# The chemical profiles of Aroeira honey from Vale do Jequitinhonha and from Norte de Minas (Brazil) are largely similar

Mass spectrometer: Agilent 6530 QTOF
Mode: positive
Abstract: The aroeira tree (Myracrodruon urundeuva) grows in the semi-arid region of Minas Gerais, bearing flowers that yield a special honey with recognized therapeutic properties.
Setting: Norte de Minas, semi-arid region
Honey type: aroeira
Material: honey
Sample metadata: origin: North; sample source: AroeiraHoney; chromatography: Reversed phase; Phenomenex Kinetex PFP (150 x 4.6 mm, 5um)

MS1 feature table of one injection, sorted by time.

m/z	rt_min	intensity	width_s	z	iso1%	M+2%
136.112	8.65	1.1e3	17	-	-	-
166.958	8.65	9.7e2	6	-	-	-
340.166	8.66	1.9e3	4	-	-	-
365.136	8.66	1.5e3	7	-	-	-
358.267	8.66	9.9e2	3	-	-	-
280.146	8.67	2.8e3	4	-	-	-
149.058	8.68	1.8e3	6	-	-	-
450.198	8.68	1.3e3	10	-	-	-
403.151	8.69	4.0e3	4	1	29	-
256.108	8.69	2.7e3	6	-	-	-
112.956	8.69	1.4e3	17	-	-	-
137.964	8.69	1.3e3	26	-	-	-
283.111	8.69	1.2e3	6	-	-	-
229.068	8.69	1.2e3	7	-	-	-
255.266	8.69	9.6e2	9	-	-	-
158.154	8.69	9.5e2	20	-	-	-
122.968	8.70	1.2e3	10	-	-	-
120.955	8.70	1.1e3	4	-	-	-
151.112	8.70	9.7e2	16	-	-	-
261.130	8.71	1.7e3	22	-	-	-
527.184	8.71	9.8e2	5	-	-	-
349.140	8.72	3.0e3	7	1	34	-
409.144	8.72	1.2e3	2	-	-	-
365.169	8.73	1.7e3	4	-	-	-
373.181	8.74	2.8e3	7	-	-	-
211.088	8.74	2.7e3	4	-	-	-
329.112	8.74	1.2e3	7	-	-	-
216.979	8.74	9.7e2	18	-	-	-
271.108	8.74	2.8e3	5	-	-	-
305.159	8.74	1.6e3	8	-	-	-
229.069	8.74	1.4e3	6	-	-	-
126.950	8.74	1.2e3	11	-	-	-
223.062	8.74	9.5e2	11	-	-	-
457.184	8.75	1.3e3	5	-	-	-
122.052	8.75	1.1e3	5	-	-	-
201.122	8.75	1.0e3	6	-	-	-
263.139	8.75	9.6e2	8	-	-	-
349.098	8.76	1.5e3	24	-	-	-
391.286	8.76	1.3e3	32	-	-	-
359.158	8.76	1.1e3	10	-	-	-
309.125	8.76	9.8e2	15	-	-	-
186.150	8.77	1.4e3	28	-	-	-
493.183	8.78	2.7e3	7	1	32	-
141.958	8.78	1.3e3	10	-	-	-
217.107	8.78	1.2e3	16	-	-	-
109.029	8.78	1.2e3	11	-	-	-
279.113	8.78	1.2e3	5	-	-	-
265.025	8.78	1.1e3	6	-	-	-
260.069	8.78	1.1e3	5	-	-	-
415.187	8.78	1.1e3	5	-	-	-
150.111	8.78	1.1e3	9	-	-	-
355.069	8.78	9.6e2	5	-	-	-
111.045	8.79	1.2e3	5	-	-	-
279.159	8.79	1.1e3	13	-	-	-
155.155	8.79	3.2e3	13	-	-	-
348.128	8.80	1.1e3	7	-	-	-
376.195	8.81	1.1e3	5	-	-	-
260.114	8.81	1.0e3	5	-	-	-
209.116	8.82	1.9e3	8	-	-	-
445.160	8.82	9.8e2	28	-	-	-
255.114	8.83	1.2e3	4	-	-	-
193.929	8.83	1.1e3	6	-	-	-
329.169	8.84	2.7e3	4	-	-	-
216.980	8.84	1.2e3	24	-	-	-
238.979	8.84	2.4e3	9	-	-	-
387.144	8.84	1.8e3	6	-	-	-
111.011	8.84	1.1e3	4	-	-	-
150.114	8.84	9.9e2	10	-	-	-
211.146	8.84	9.8e2	5	-	-	-
136.077	8.85	3.3e3	5	-	-	-
425.148	8.85	2.1e3	4	-	-	-
414.270	8.85	1.8e3	6	-	-	-
147.983	8.85	1.6e3	7	-	-	-
102.507	8.85	1.4e3	3	-	-	-
324.135	8.85	1.4e3	10	-	-	-
303.010	8.85	1.3e3	7	-	-	-
329.107	8.85	1.2e3	3	-	-	-
538.141	8.85	9.8e2	3	-	-	-
403.070	8.86	4.0e3	4	1	22	-
329.163	8.86	2.6e3	5	-	-	-
209.114	8.86	1.6e3	9	-	-	-
107.050	8.86	1.4e3	9	-	-	-
345.045	8.86	1.4e3	12	-	-	-
827.117	8.86	1.3e3	4	-	-	-
321.094	8.86	1.3e3	4	-	-	-
399.128	8.86	1.1e3	8	-	-	-
290.159	8.86	1.1e3	7	-	-	-
210.986	8.86	1.0e3	8	-	-	-
233.066	8.86	1.0e3	5	-	-	-
135.044	8.87	4.0e3	6	-	-	-
607.109	8.87	4.0e3	4	1	36	-
236.985	8.87	3.8e3	6	1	21	-
401.033	8.87	3.0e3	4	1	27	-
369.082	8.87	2.9e3	4	-	-	-
365.105	8.87	2.1e3	9	-	-	-
629.092	8.87	2.0e3	3	1	40	-
235.029	8.87	1.9e3	7	-	-	-
225.035	8.87	1.8e3	6	-	-	-
136.052	8.87	1.7e3	8	-	-	-
193.016	8.87	1.7e3	5	-	-	-
